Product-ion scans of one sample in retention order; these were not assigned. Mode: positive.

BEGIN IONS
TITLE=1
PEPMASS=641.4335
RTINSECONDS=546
365.1012 49
597.4248 55
641.4333 999
END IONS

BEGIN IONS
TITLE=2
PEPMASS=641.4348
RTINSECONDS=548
365.1040 53
389.2547 70
505.3200 55
641.4352 999
END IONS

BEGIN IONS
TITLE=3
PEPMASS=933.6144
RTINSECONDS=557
239.2375 55
243.2112 99
261.2207 463
262.2254 86
313.2737 999
314.2772 249
317.2478 39
335.2583 939
336.2611 203
353.2687 77
573.4884 326
574.4913 162
591.4990 307
592.5029 141
END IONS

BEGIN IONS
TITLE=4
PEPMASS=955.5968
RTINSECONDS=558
313.2738 20
314.2755 11
335.2582 16
336.2602 18
337.2680 19
351.2514 11
365.1007 23
592.4995 14
613.4938 9
617.5200 9
659.3575 23
699.3518 20
700.3680 9
955.5973 999
END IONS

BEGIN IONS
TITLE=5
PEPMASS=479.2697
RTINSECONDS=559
479.1772 41
479.2688 999
END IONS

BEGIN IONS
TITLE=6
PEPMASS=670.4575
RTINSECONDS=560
365.1057 122
622.0137 74
670.4550 999
END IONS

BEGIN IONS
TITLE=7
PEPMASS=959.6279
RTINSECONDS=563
243.2113 105
261.2219 431
262.2255 66
335.2578 999
336.2598 205
337.2725 96
339.2898 916
340.2943 207
599.5021 268
600.5083 161
617.5132 496
618.5162 224
955.6010 111
956.5985 167
END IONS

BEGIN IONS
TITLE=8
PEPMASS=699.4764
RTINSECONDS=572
331.2128 43
365.1069 125
699.4781 999
END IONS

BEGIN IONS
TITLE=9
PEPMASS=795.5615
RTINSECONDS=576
163.1489 67
243.2121 89
261.2210 383
262.2227 84
263.2358 68
335.2578 768
336.2615 154
337.2740 999
338.2775 235
353.2716 60
597.4867 177
598.4930 99
615.4999 391
616.5002 189
END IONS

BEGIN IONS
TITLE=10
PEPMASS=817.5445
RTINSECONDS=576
125.0009 8
184.0729 317
185.0787 11
261.2242 9
319.2275 9
337.2687 15
365.1086 21
521.3084 60
522.3105 28
537.3053 54
538.3099 19
815.6981 11
817.5448 999
END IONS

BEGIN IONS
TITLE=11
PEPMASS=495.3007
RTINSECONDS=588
184.0728 5
363.1970 7
419.2618 7
492.5556 7
493.5562 7
495.2997 999
END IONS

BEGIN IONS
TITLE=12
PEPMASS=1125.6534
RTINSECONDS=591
163.0596 21
337.2751 36
338.2782 23
365.1050 12
617.5069 13
618.5191 25
619.5264 16
845.4127 23
1125.6572 999
END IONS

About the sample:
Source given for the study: food metagenome
MS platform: maXis
Sample: material: Good Belly Probiotic Juice; method: dilution 1x
Data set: GFOP - subsets - Qemistree
Keywords: food, global foodomics
